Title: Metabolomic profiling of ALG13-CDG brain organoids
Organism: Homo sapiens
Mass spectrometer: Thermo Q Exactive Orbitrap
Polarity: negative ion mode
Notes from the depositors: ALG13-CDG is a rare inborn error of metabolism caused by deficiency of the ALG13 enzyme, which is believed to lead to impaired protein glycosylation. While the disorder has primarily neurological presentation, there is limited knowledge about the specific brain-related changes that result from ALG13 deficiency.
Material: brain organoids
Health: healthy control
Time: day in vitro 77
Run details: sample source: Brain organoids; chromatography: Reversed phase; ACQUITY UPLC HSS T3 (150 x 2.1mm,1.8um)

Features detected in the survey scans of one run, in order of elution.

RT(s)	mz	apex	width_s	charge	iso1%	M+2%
413	221.945	6.3e5	18	-	-	-
413	114.020	6.2e5	129	-	-	-
414	287.049	7.3e5	12	-	-	-
414	236.015	7.0e5	23	-	-	-
416	248.969	1.8e6	20	1	7	-
416	249.966	5.2e5	18	-	-	-
416	141.017	1.6e7	6	-	-	-
416	333.058	3.2e6	19	1	11	-
418	144.103	5.5e5	19	-	-	-
428	184.896	5.1e5	69	-	-	-
428	303.961	1.4e6	100	-	-	-
428	222.956	5.0e5	96	-	-	-
429	221.958	2.1e6	102	-	-	-
430	155.002	7.1e6	33	-	-	-
432	96.970	8.7e6	33	-	-	-
432	241.012	9.2e5	20	-	-	-
432	258.038	7.2e5	20	-	-	-
435	302.963	9.3e5	94	-	-	-
436	177.968	1.2e6	101	-	-	-
437	96.970	9.0e6	4	-	-	-
439	119.035	5.8e6	15	-	-	-
439	96.970	9.5e6	2	-	-	-
441	140.986	7.3e5	109	-	-	-
442	273.038	1.8e6	25	1	9	-
445	96.970	9.8e6	6	-	-	-
445	115.921	4.1e6	71	-	-	-
446	127.001	4.4e6	113	-	-	-
451	271.940	3.2e6	106	1	4	-
451	270.942	6.6e5	109	-	-	-
455	167.997	1.9e6	27	-	-	-
455	274.104	5.5e5	21	-	-	-
456	288.083	6.1e5	26	-	-	-
458	96.970	1.2e7	10	-	-	-
460	155.002	8.5e6	30	-	-	-
460	89.025	3.1e6	88	1	3	-
460	425.080	2.2e6	20	1	16	-
461	171.028	9.2e5	62	-	-	-
461	152.002	8.6e5	30	-	-	-
465	306.192	5.3e5	154	-	-	-
466	267.072	1.1e6	33	-	-	-
467	96.970	1.2e7	2	-	-	-
468	235.974	1.7e7	15	-	-	-
468	236.971	1.1e7	79	-	-	-
469	115.921	5.4e6	26	-	-	-
470	96.970	1.4e7	5	-	-	-
470	135.030	5.9e6	5	-	-	-
471	547.122	1.9e6	14	1	16	-
471	156.103	3.4e6	202	-	-	-
471	140.108	2.3e6	174	-	-	-
471	195.051	2.0e6	35	1	7	-
471	165.040	1.6e6	24	-	-	-
472	155.002	9.2e6	12	-	-	-
473	119.035	6.5e6	34	-	-	-
473	115.921	6.3e6	6	-	-	-
473	245.043	5.1e6	8	-	-	-
473	262.166	1.6e6	148	1	13	-
473	280.176	7.3e5	163	1	13	-
474	322.186	2.2e6	164	-	-	-
475	207.952	6.7e5	122	-	-	-
476	96.970	1.5e7	8	-	-	-
477	135.030	1.1e7	6	-	-	-
477	354.176	5.2e5	153	-	-	-
478	135.030	1.3e7	2	-	-	-
478	115.921	6.7e6	5	-	-	-
478	117.929	3.1e6	73	-	-	-
479	236.971	1.1e7	12	-	-	-
479	155.002	9.9e6	8	-	-	-
479	245.043	6.3e6	9	-	-	-
479	212.075	5.4e6	6	-	-	-
483	236.971	1.0e7	3	-	-	-
484	445.053	9.5e6	14	1	12	2
484	135.030	1.4e7	2	-	-	-
485	467.035	1.1e6	13	-	-	-
487	235.974	1.7e7	3	-	-	-
487	236.971	1.0e7	3	-	-	-
488	155.002	1.0e7	8	-	-	-
488	391.094	1.7e6	17	1	14	-
489	195.044	2.1e6	5	-	-	-
491	413.076	5.2e5	17	-	-	-
491	135.030	1.6e7	9	1	4	-
491	212.075	5.3e6	47	-	-	-
491	217.033	7.2e5	31	-	-	-
492	155.002	1.0e7	2	-	-	-
496	135.030	1.5e7	3	-	-	-
496	115.921	8.9e6	15	1	3	-
497	197.059	5.5e5	20	-	-	-
498	134.047	1.1e6	96	-	-	-
498	237.974	7.5e5	119	-	-	-
500	155.002	1.2e7	10	-	-	-
500	158.119	6.9e6	79	-	-	-
500	146.046	3.4e6	37	-	-	-
500	140.012	3.2e6	94	-	-	-
500	145.062	1.3e6	74	-	-	-
500	234.872	7.3e5	59	-	-	-
500	171.030	6.1e5	47	-	-	-
502	115.921	9.3e6	7	-	-	-
502	316.978	4.1e6	102	-	-	-
502	300.127	2.1e6	93	-	-	-
502	160.893	9.0e5	65	-	-	-
502	240.122	8.2e5	63	-	-	-
502	172.134	5.0e5	21	-	-	-
503	156.895	7.4e5	59	-	-	-
504	78.959	2.7e6	63	-	-	-
504	238.870	8.6e5	56	-	-	-
504	159.894	8.4e5	64	-	-	-
504	85.030	6.8e5	129	-	-	-
504	164.896	5.3e5	64	-	-	-
505	105.019	1.4e6	41	-	-	-
505	240.871	1.2e6	53	-	-	-
505	222.015	6.8e5	85	-	-	-
505	398.982	8.5e5	92	-	-	-
506	318.974	1.6e6	104	-	-	-
506	399.979	9.4e5	90	-	-	-
506	237.871	7.8e5	61	-	-	-
506	219.979	6.2e5	51	-	-	-
506	401.130	5.5e5	45	-	-	-
507	327.045	2.0e6	7	1	13	-
509	118.927	1.1e6	76	-	-	-
509	211.929	8.2e5	102	-	-	-
509	305.023	8.1e5	42	-	-	-
509	159.122	6.1e5	66	-	-	-
509	318.979	5.4e5	91	-	-	-
509	169.017	5.3e5	47	-	-	-
509	103.040	1.3e7	46	-	-	-
509	155.002	1.3e7	15	1	2	-
509	115.921	1.2e7	18	-	-	-
509	121.030	5.3e6	117	1	7	-
509	217.003	5.0e6	91	-	-	-
509	87.009	5.0e6	31	-	-	-
509	117.929	4.4e6	40	-	-	-
509	223.020	3.5e6	64	-	-	-
509	75.009	3.5e6	41	-	-	-
509	94.981	2.1e6	88	-	-	-
509	132.924	1.7e6	42	-	-	-
509	169.012	1.6e6	30	-	-	-
509	99.926	1.6e6	75	-	-	-
509	157.012	1.2e6	28	-	-	-
509	147.020	1.1e6	128	-	-	-
509	154.087	8.7e5	127	-	-	-
509	113.926	6.3e5	38	-	-	-
509	190.950	6.1e5	32	-	-	-
509	130.087	5.8e5	84	-	-	-
509	100.004	5.4e5	89	-	-	-
509	191.948	5.0e5	34	-	-	-
510	236.971	1.1e7	23	-	-	-
510	185.043	3.7e6	31	-	-	-
510	218.140	2.5e6	86	1	11	-
510	162.894	1.2e6	65	-	-	-
510	218.981	6.8e5	52	-	-	-
510	175.962	5.2e5	118	-	-	-
510	156.001	6.4e5	85	-	-	-
510	237.971	5.1e5	120	-	-	-
511	299.006	7.9e5	78	-	-	-
512	317.976	5.7e6	97	-	-	-
512	172.958	1.0e6	74	-	-	-
512	290.953	7.5e5	97	-	-	-
512	335.078	5.9e5	56	-	-	-
513	208.950	4.0e6	113	-	-	-
513	201.026	2.1e6	82	1	6	-
513	204.904	5.3e5	53	-	-	-
513	234.135	5.0e5	86	-	-	-
514	390.101	2.9e6	6	1	14	-
514	238.969	1.6e6	122	-	-	-
514	174.114	1.3e6	86	-	-	-
514	531.127	6.9e5	7	1	16	-
515	130.051	5.0e5	43	-	-	-
516	78.959	8.1e6	3	-	-	-
516	176.056	3.3e6	7	1	6	-
516	114.934	1.9e6	85	-	-	-
516	87.009	5.8e6	10	1	3	-
516	130.944	5.0e6	52	-	-	-
516	101.024	3.1e6	69	-	-	-
516	241.012	9.6e5	6	-	-	-
516	291.988	8.1e5	75	-	-	-
517	100.934	2.4e6	50	-	-	-
517	260.975	1.8e6	5	-	-	-
517	295.911	1.7e6	7	-	-	-
517	222.999	1.2e6	4	-	-	-
517	273.929	1.1e6	7	-	-	-
517	294.913	1.1e6	5	-	-	-
517	206.968	9.8e5	4	-	-	-
517	261.028	9.8e5	7	-	-	-
517	355.932	8.5e5	8	-	-	-
517	254.959	8.0e5	5	-	-	-
517	164.957	7.6e5	6	-	-	-
517	158.046	7.2e5	7	-	-	-
517	428.058	5.0e5	6	-	-	-
517	104.044	5.0e5	41	-	-	-
517	178.973	1.6e7	6	1	2	1
517	213.908	7.4e6	6	1	2	-
517	212.910	5.8e6	6	-	-	-
517	280.168	3.1e6	7	1	13	-
517	214.906	2.3e6	7	-	-	-
517	186.885	1.9e6	5	-	-	-
517	185.887	1.2e6	6	-	-	-
517	298.931	9.7e5	4	-	-	-
517	304.114	6.9e5	5	-	-	-
518	406.075	3.9e6	3	1	12	-
518	311.885	2.7e6	6	-	-	-
518	198.918	2.0e6	6	-	-	-
518	429.058	8.5e5	8	-	-	-
518	296.163	8.4e5	7	1	16	-
518	504.053	7.1e5	4	-	-	-
518	336.887	6.1e5	6	-	-	-
518	333.866	5.8e5	5	-	-	-
518	216.928	1.2e7	6	-	-	-
518	211.001	8.2e6	4	-	-	-
518	119.035	6.7e6	14	-	-	-
518	310.887	1.6e6	6	-	-	-
518	250.866	6.8e5	6	-	-	-
518	312.882	6.2e5	6	-	-	-
518	131.944	5.5e5	42	-	-	-
519	174.947	5.1e6	6	-	-	-
519	349.840	1.3e6	5	-	-	-
519	254.913	8.3e5	5	-	-	-
520	314.905	4.9e6	6	-	-	-
520	412.882	3.7e6	5	-	-	-
520	201.017	2.2e6	6	-	-	-
520	510.860	2.0e6	5	-	-	-
520	360.142	1.1e6	5	1	13	-
520	320.062	9.5e5	14	1	14	-
520	348.842	9.4e5	5	-	-	-
520	447.818	9.1e5	5	-	-	-
520	545.795	6.1e5	6	-	-	-
520	446.820	5.7e5	5	-	-	-
520	630.818	5.3e5	5	-	-	-
520	608.836	1.3e6	5	-	-	-
520	586.855	1.1e6	5	-	-	-
520	172.986	1.0e6	6	-	-	-
520	706.812	7.4e5	5	-	-	-
520	170.970	5.4e5	6	-	-	-
521	390.899	6.5e6	5	-	-	-
521	156.991	2.7e6	7	-	-	-
521	488.877	2.4e6	5	-	-	-
521	158.925	2.4e6	5	-	-	-
521	184.986	1.5e6	6	-	-	-
521	154.975	1.3e6	12	-	-	-
521	308.978	9.1e5	6	-	-	-
521	178.940	6.1e5	6	-	-	-
521	212.005	6.0e5	5	1	21	-
521	102.020	6.0e5	6	-	-	-
521	388.064	1.2e6	5	1	12	-
522	132.946	1.2e7	2	-	-	-
522	134.895	4.8e6	2	-	-	-
522	152.996	2.5e6	4	-	-	-
522	134.943	8.1e6	2	-	-	-
522	136.892	4.0e6	2	-	-	-
522	290.088	2.1e6	9	1	16	-
522	298.142	2.0e6	20	1	15	33
522	194.095	1.3e6	4	1	13	40
522	130.957	1.1e6	3	-	-	-
522	287.840	5.1e5	8	-	-	-
523	196.895	8.8e6	7	-	-	-
523	141.017	6.2e6	3	-	-	-
523	72.943	4.7e6	2	-	-	-
523	189.864	9.6e5	5	-	-	-
523	197.895	9.5e5	7	1	14	-
523	188.866	6.9e5	12	-	-	-
524	70.946	7.5e6	2	-	-	-
524	211.929	7.5e5	4	-	-	-
524	127.874	6.7e5	3	-	-	-
524	78.959	1.6e7	7	-	-	-
524	132.900	5.1e6	2	-	-	-
524	210.931	1.9e6	4	-	-	-
524	399.948	1.4e6	5	1	24	71
524	187.885	5.9e5	3	-	-	-
525	197.808	1.5e7	9	-	-	-
525	195.811	1.2e7	4	-	-	-
525	135.895	1.1e7	5	1	5	32
525	199.805	7.4e6	3	1	3	-
525	153.869	1.9e6	5	-	-	-
525	155.866	1.3e6	4	-	-	-
525	191.020	8.4e5	13	-	-	-
525	138.890	8.3e5	5	-	-	-
525	330.132	7.6e5	21	1	14	33
525	227.837	6.4e5	7	-	-	-
525	134.943	1.3e7	2	-	-	-
525	326.064	3.3e6	7	1	13	35
525	225.840	1.0e6	7	-	-	-
525	98.967	8.2e5	18	-	-	-
525	173.057	5.5e5	5	-	-	-
526	235.800	1.2e6	15	-	-	-
526	232.799	1.2e6	15	-	-	-
526	140.918	8.7e5	17	-	-	-
526	162.839	7.7e5	18	-	-	-
526	160.842	7.6e5	18	-	-	-
526	552.953	7.1e5	9	-	-	-
526	231.803	2.1e6	15	-	-	-
526	236.804	1.2e6	15	-	-	-
526	167.834	1.1e6	17	-	-	-
526	235.797	6.2e5	15	-	-	-
527	134.943	1.1e7	3	-	-	-
527	176.894	5.1e5	17	-	-	-
528	454.976	3.0e6	13	1	9	4
528	356.998	1.1e7	15	1	7	3
528	345.078	2.9e6	9	1	11	10
528	443.056	1.1e6	8	1	10	-
528	574.936	6.2e5	17	-	-	-
529	146.046	7.2e6	2	-	-	-
529	236.799	3.0e6	15	-	-	-
529	230.801	2.1e6	15	-	-	-
529	233.800	2.1e6	15	-	-	-
529	234.799	2.1e6	14	-	-	-
529	232.801	2.0e6	15	-	-	-
529	519.053	1.6e6	14	1	16	-
529	122.907	1.5e6	17	-	-	-
529	233.803	1.2e6	15	-	-	-
529	238.801	1.2e6	15	-	-	-
529	476.958	7.7e5	15	-	-	-
529	124.991	7.5e6	3	1	2	5
529	74.940	4.3e6	9	-	-	-
529	234.802	3.1e6	15	-	-	-
529	236.796	6.7e5	15	-	-	-
531	294.998	9.6e5	15	-	-	-
531	261.026	5.3e5	16	-	-	-
531	200.098	1.5e7	16	1	9	69
531	228.804	1.9e6	15	-	-	-
531	238.796	1.0e6	15	-	-	-
532	146.046	1.2e7	9	1	6	1
532	256.160	7.1e6	14	1	13	67
532	260.154	7.7e5	14	1	14	-
533	134.943	9.1e6	9	-	-	-
533	204.092	1.7e6	16	-	-	-
533	178.859	6.4e5	13	-	-	-
533	174.861	5.9e5	14	-	-	-
533	144.035	5.9e5	10	-	-	-
533	119.035	4.1e6	6	-	-	-
534	418.229	5.6e5	11	1	22	-
535	316.980	9.6e5	12	-	-	-
535	116.035	7.1e5	11	-	-	-
535	420.226	7.1e5	11	1	18	-
535	177.860	6.7e5	15	-	-	-
536	180.860	1.0e6	16	-	-	-
537	89.024	9.7e6	2	-	-	-
537	399.030	5.4e5	8	-	-	-
538	134.943	5.2e6	3	-	-	-
538	154.928	3.6e6	16	-	-	-
538	92.928	2.2e6	12	-	-	-
538	301.053	1.8e6	9	1	10	11
538	94.925	1.8e6	12	-	-	-
538	156.925	1.1e6	16	-	-	-
538	378.981	9.6e5	14	-	-	-
539	199.805	7.3e6	14	-	-	-
539	135.895	7.2e6	4	-	-	-
539	163.840	3.9e6	17	-	-	-
539	165.837	3.6e6	17	-	-	-
539	162.843	2.3e6	16	-	-	-
539	164.839	2.3e6	16	-	-	-
539	210.931	1.1e6	3	-	-	-
539	175.011	1.1e6	3	-	-	-
539	166.835	9.1e5	17	-	-	-
539	272.155	7.6e5	19	-	-	-
539	236.971	7.5e5	6	-	-	-
539	164.838	7.2e5	17	-	-	-
539	166.837	6.7e5	16	-	-	-
539	125.001	9.4e6	2	1	5	57
539	90.028	4.4e6	2	-	-	-
539	173.014	1.7e6	3	-	-	-
539	250.880	1.7e6	2	-	-	-
539	216.093	1.0e6	18	-	-	-
539	218.090	7.1e5	18	-	-	-
539	197.059	6.7e5	11	-	-	-
539	274.152	6.0e5	18	-	-	-
539	211.929	5.7e5	4	-	-	-
539	116.973	5.2e5	5	-	-	-
540	195.811	1.3e7	6	1	3	-
540	115.921	8.1e6	10	-	-	-
540	252.880	3.2e6	3	-	-	-
540	196.895	2.8e6	4	-	-	-
540	249.881	2.5e6	3	-	-	-
540	246.882	2.2e6	3	-	-	-
540	201.802	1.9e6	7	-	-	-
540	248.880	1.5e6	3	-	-	-
540	251.881	1.4e6	3	-	-	-
540	157.026	1.4e6	7	-	-	-
540	254.882	1.3e6	3	-	-	-
540	254.878	9.7e5	4	-	-	-
540	193.816	7.6e5	7	-	-	-
540	252.877	6.9e5	3	-	-	-
540	251.878	6.1e5	3	-	-	-
540	113.036	5.8e5	7	-	-	-
540	179.056	8.4e6	2	-	-	-
540	141.017	3.1e6	5	-	-	-
541	146.983	2.5e6	4	-	-	-
541	399.948	1.9e6	7	1	22	69
541	148.980	8.3e5	4	-	-	-
541	203.067	7.7e5	5	-	-	-
541	171.028	2.8e6	4	-	-	-
543	196.895	3.7e6	3	-	-	-
543	136.893	1.1e6	11	-	-	-
543	197.895	4.9e5	12	-	-	-
543	119.035	7.0e6	10	-	-	-
543	87.009	3.2e6	6	-	-	-
544	181.060	6.1e5	13	-	-	-
544	212.075	4.8e6	5	-	-	-
544	196.895	3.6e6	4	-	-	-
544	243.968	2.0e6	14	1	8	-
544	303.935	5.3e5	11	-	-	-
545	306.935	8.2e5	10	-	-	-
545	304.934	5.8e5	9	-	-	-
